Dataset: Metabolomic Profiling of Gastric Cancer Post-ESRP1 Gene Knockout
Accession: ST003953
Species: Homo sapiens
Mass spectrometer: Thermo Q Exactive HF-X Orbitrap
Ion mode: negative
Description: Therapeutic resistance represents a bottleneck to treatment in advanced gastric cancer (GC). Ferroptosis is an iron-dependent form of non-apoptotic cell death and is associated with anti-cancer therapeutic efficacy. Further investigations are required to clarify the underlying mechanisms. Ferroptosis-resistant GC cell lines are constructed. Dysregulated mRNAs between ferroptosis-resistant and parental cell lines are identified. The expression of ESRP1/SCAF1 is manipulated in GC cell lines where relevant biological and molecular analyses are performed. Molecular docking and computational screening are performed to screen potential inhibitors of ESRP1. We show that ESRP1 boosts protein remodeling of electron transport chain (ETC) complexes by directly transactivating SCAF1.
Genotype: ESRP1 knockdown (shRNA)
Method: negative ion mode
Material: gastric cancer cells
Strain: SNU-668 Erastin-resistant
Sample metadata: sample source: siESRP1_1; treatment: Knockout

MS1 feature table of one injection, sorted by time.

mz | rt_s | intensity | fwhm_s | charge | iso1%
542.8291 | 25 | 2.8e5 | 1 | - | -
452.9223 | 25 | 3.6e6 | 1 | - | -
468.8960 | 25 | 3.5e6 | 1 | - | -
536.8833 | 25 | 2.8e6 | 1 | - | -
520.9092 | 25 | 1.8e6 | 1 | - | -
348.8956 | 25 | 1.7e6 | 1 | - | -
484.8700 | 25 | 1.7e6 | 1 | - | -
416.8829 | 25 | 1.6e6 | 1 | - | -
604.8707 | 25 | 1.6e6 | 1 | - | -
552.8573 | 25 | 1.4e6 | 1 | - | -
620.8446 | 25 | 1.3e6 | 1 | - | -
588.8969 | 25 | 1.1e6 | 2 | - | -
672.8582 | 25 | 9.4e5 | 1 | - | -
688.8322 | 25 | 8.8e5 | 1 | - | -
636.8185 | 25 | 6.1e5 | 1 | - | -
157.0111 | 25 | 5.0e5 | 2 | - | -
365.0342 | 25 | 4.4e5 | 1 | - | -
500.8442 | 25 | 4.1e5 | 1 | - | -
678.8045 | 25 | 3.1e5 | 1 | - | -
259.0225 | 26 | 2.8e6 | 2 | - | -
390.9011 | 26 | 2.6e6 | 1 | - | -
406.8749 | 26 | 2.5e6 | 2 | - | -
474.8620 | 26 | 1.9e6 | 1 | - | -
300.9318 | 26 | 1.9e6 | 2 | - | -
196.9464 | 26 | 1.7e6 | 2 | - | -
458.8885 | 26 | 1.4e6 | 1 | - | -
232.9318 | 26 | 1.2e6 | 1 | - | -
333.0592 | 26 | 1.1e6 | 2 | - | -
300.9194 | 26 | 1.0e6 | 1 | - | -
490.8361 | 26 | 1.0e6 | 1 | - | -
542.8496 | 26 | 1.0e6 | 1 | - | -
280.9083 | 26 | 9.5e5 | 2 | - | -
368.9066 | 26 | 8.2e5 | 1 | - | -
357.0203 | 26 | 7.3e5 | 1 | - | -
228.9494 | 26 | 5.8e5 | 1 | - | -
210.9496 | 26 | 5.6e5 | 1 | - | -
364.9863 | 26 | 5.4e5 | 1 | - | -
229.0593 | 26 | 2.9e5 | 1 | - | -
284.9160 | 26 | 2.6e6 | 2 | - | -
316.9057 | 26 | 2.1e6 | 1 | - | -
296.9992 | 26 | 2.0e6 | 2 | - | -
186.9384 | 26 | 2.0e6 | 2 | - | -
354.8615 | 26 | 1.4e6 | 1 | - | -
422.8489 | 26 | 1.2e6 | 2 | - | -
464.8334 | 26 | 1.0e6 | 1 | - | -
260.8924 | 26 | 9.9e5 | 1 | - | -
286.8744 | 26 | 9.3e5 | 1 | - | -
300.8900 | 26 | 9.2e5 | 2 | - | -
306.8979 | 26 | 9.2e5 | 1 | - | -
308.9161 | 26 | 6.6e5 | 2 | - | -
448.8600 | 26 | 5.2e5 | 1 | - | -
392.8773 | 26 | 3.9e5 | 1 | - | -
166.9607 | 26 | 3.3e5 | 1 | - | -
238.9315 | 26 | 3.2e6 | 3 | - | -
260.8716 | 26 | 2.5e6 | 2 | - | -
328.8590 | 26 | 2.4e6 | 2 | - | -
306.9190 | 26 | 2.4e6 | 3 | - | -
312.8851 | 26 | 2.2e6 | 2 | - | -
254.9057 | 26 | 2.0e6 | 2 | - | -
322.8930 | 26 | 1.9e6 | 2 | - | -
246.8946 | 26 | 1.6e6 | 2 | - | -
396.8459 | 26 | 1.4e6 | 2 | - | -
290.9033 | 26 | 1.1e6 | 2 | - | -
240.9286 | 26 | 1.1e6 | 2 | - | -
380.8724 | 26 | 9.2e5 | 1 | - | -
324.8900 | 26 | 8.6e5 | 2 | - | -
390.8800 | 26 | 8.6e5 | 2 | - | -
412.8199 | 26 | 8.4e5 | 2 | - | -
203.0564 | 26 | 8.0e5 | 2 | - | -
314.8820 | 26 | 8.0e5 | 1 | - | -
338.8671 | 26 | 6.9e5 | 2 | - | -
256.9028 | 26 | 6.9e5 | 2 | - | -
480.8076 | 26 | 6.2e5 | 1 | - | -
454.8041 | 26 | 5.3e5 | 2 | - | -
470.7769 | 26 | 5.1e5 | 4 | - | -
406.8539 | 26 | 5.0e5 | 1 | - | -
90.9873 | 26 | 4.6e5 | 5 | - | -
296.8691 | 26 | 4.5e5 | 4 | - | -
182.9285 | 26 | 3.0e5 | 2 | - | -
234.8686 | 27 | 3.2e6 | 3 | - | -
222.9154 | 27 | 2.9e6 | 2 | - | -
120.9268 | 27 | 2.5e6 | 2 | - | -
170.9436 | 27 | 2.4e6 | 2 | - | -
228.9026 | 27 | 1.9e6 | 2 | - | -
244.8768 | 27 | 1.6e6 | 2 | - | -
241.0926 | 27 | 1.5e6 | 3 | - | -
318.8301 | 27 | 1.4e6 | 2 | - | -
296.8902 | 27 | 1.3e6 | 1 | - | -
262.8688 | 27 | 1.3e6 | 2 | - | -
230.8997 | 27 | 1.3e6 | 2 | - | -
238.8895 | 27 | 1.2e6 | 2 | - | -
286.8615 | 27 | 1.2e6 | 2 | - | -
306.8770 | 27 | 1.1e6 | 2 | - | -
296.8483 | 27 | 1.1e6 | 2 | - | -
224.9125 | 27 | 1.1e6 | 2 | - | -
298.8873 | 27 | 1.1e6 | 1 | - | -
280.8742 | 27 | 8.5e5 | 2 | - | -
298.8453 | 27 | 7.3e5 | 2 | - | -
380.8513 | 27 | 5.6e5 | 2 | - | -
370.8014 | 27 | 4.9e5 | 2 | - | -
372.7983 | 27 | 4.4e5 | 3 | - | -
396.8259 | 27 | 4.2e5 | 2 | - | -
205.0535 | 27 | 3.1e5 | 2 | - | -
199.0332 | 27 | 3.4e6 | 1 | - | -
250.8427 | 27 | 2.0e6 | 2 | - | -
163.9903 | 27 | 1.9e6 | 2 | - | -
236.8657 | 27 | 1.9e6 | 3 | - | -
294.8037 | 27 | 1.8e6 | 2 | - | -
160.9147 | 27 | 1.4e6 | 2 | - | -
252.8399 | 27 | 1.4e6 | 2 | - | -
212.0205 | 27 | 1.3e6 | 2 | - | -
179.0555 | 27 | 1.3e6 | 2 | - | -
234.8478 | 27 | 1.2e6 | 2 | - | -
308.8014 | 27 | 1.2e6 | 2 | - | -
310.7983 | 27 | 1.2e6 | 2 | - | -
236.8449 | 27 | 1.2e6 | 2 | - | -
218.8738 | 27 | 1.2e6 | 2 | - | -
220.8708 | 27 | 1.2e6 | 2 | - | -
138.9201 | 27 | 9.4e5 | 3 | - | -
384.7308 | 27 | 9.2e5 | 2 | - | -
294.8242 | 27 | 9.2e5 | 3 | - | -
292.8275 | 27 | 8.6e5 | 3 | - | -
366.7597 | 27 | 7.8e5 | 2 | - | -
140.9172 | 27 | 6.7e5 | 7 | - | -
324.7750 | 27 | 6.5e5 | 2 | - | -
382.7336 | 27 | 6.4e5 | 2 | - | -
370.7537 | 27 | 6.3e5 | 2 | - | -
442.6893 | 27 | 6.2e5 | 3 | - | -
386.7279 | 27 | 5.1e5 | 7 | - | -
502.6446 | 27 | 4.8e5 | 3 | - | -
350.7861 | 27 | 3.5e5 | 2 | - | -
150.8858 | 28 | 3.6e6 | 8 | - | -
189.0043 | 28 | 3.4e6 | 3 | - | -
228.0639 | 28 | 3.1e6 | 9 | - | -
284.7749 | 28 | 2.8e6 | 2 | - | -
176.0089 | 28 | 2.7e6 | 2 | - | -
268.8010 | 28 | 2.3e6 | 2 | - | -
346.7746 | 28 | 2.0e6 | 8 | - | -
112.8949 | 28 | 2.0e6 | 4 | - | -
286.7721 | 28 | 1.9e6 | 2 | - | -
282.7777 | 28 | 1.6e6 | 4 | - | -
226.8160 | 28 | 1.6e6 | 2 | - | -
191.0013 | 28 | 1.6e6 | 2 | - | -
266.8039 | 28 | 1.4e6 | 3 | - | -
166.8599 | 28 | 1.4e6 | 4 | - | -
300.7488 | 28 | 1.4e6 | 2 | - | -
270.7981 | 28 | 1.3e6 | 7 | - | -
302.7933 | 28 | 1.3e6 | 2 | - | -
344.7777 | 28 | 1.3e6 | 8 | - | -
168.8569 | 28 | 1.3e6 | 7 | - | -
224.8189 | 28 | 1.3e6 | 2 | - | -
362.7489 | 28 | 1.2e6 | 8 | - | -
210.8419 | 28 | 1.2e6 | 8 | - | -
154.8799 | 28 | 1.2e6 | 8 | - | -
330.8007 | 28 | 1.2e6 | 8 | - | -
209.0807 | 28 | 1.2e6 | 3 | - | -
74.0237 | 28 | 1.1e6 | 3 | - | -
208.8448 | 28 | 1.1e6 | 7 | - | -
368.7564 | 28 | 1.1e6 | 2 | - | -
348.7718 | 28 | 1.1e6 | 8 | - | -
110.0714 | 28 | 1.0e6 | 2 | - | -
298.7517 | 28 | 9.8e5 | 3 | - | -
228.8132 | 28 | 9.6e5 | 4 | - | -
304.7905 | 28 | 9.5e5 | 8 | - | -
302.7459 | 28 | 9.4e5 | 5 | - | -
290.8137 | 28 | 8.9e5 | 8 | - | -
420.7073 | 28 | 8.3e5 | 4 | - | -
404.7334 | 28 | 7.5e5 | 2 | - | -
364.7459 | 28 | 7.5e5 | 9 | - | -
212.8389 | 28 | 7.4e5 | 8 | - | -
358.7074 | 28 | 7.3e5 | 3 | - | -
178.0060 | 28 | 6.9e5 | 5 | - | -
211.9704 | 28 | 6.9e5 | 4 | - | -
155.0586 | 28 | 6.7e5 | 3 | - | -
242.7901 | 28 | 6.6e5 | 5 | - | -
72.0080 | 28 | 6.5e5 | 2 | - | -
500.6476 | 28 | 6.0e5 | 3 | - | -
288.7692 | 28 | 5.9e5 | 7 | - | -
418.7103 | 28 | 5.6e5 | 6 | - | -
426.7149 | 28 | 5.5e5 | 3 | - | -
184.8310 | 28 | 5.5e5 | 4 | - | -
422.7044 | 28 | 5.4e5 | 4 | - | -
204.9783 | 28 | 5.4e5 | 3 | - | -
342.7334 | 28 | 5.3e5 | 6 | - | -
272.7951 | 28 | 5.1e5 | 2 | - | -
360.7044 | 28 | 4.7e5 | 6 | - | -
304.7432 | 28 | 4.2e5 | 2 | - | -
504.6896 | 28 | 4.0e5 | 7 | - | -
424.7183 | 28 | 3.9e5 | 3 | - | -
446.7312 | 28 | 3.6e5 | 4 | - | -
246.8318 | 28 | 3.2e5 | 6 | - | -
223.9939 | 28 | 3.0e5 | 2 | - | -
113.0346 | 28 | 3.3e6 | 3 | - | -
188.0671 | 28 | 2.7e6 | 2 | - | -
218.0778 | 28 | 2.7e6 | 2 | - | -
189.9882 | 28 | 2.6e6 | 3 | - | -
191.0668 | 28 | 2.6e6 | 2 | - | -
172.8986 | 28 | 2.5e6 | 11 | - | -
114.0187 | 28 | 2.5e6 | 3 | - | -
288.8165 | 28 | 2.4e6 | 8 | - | -
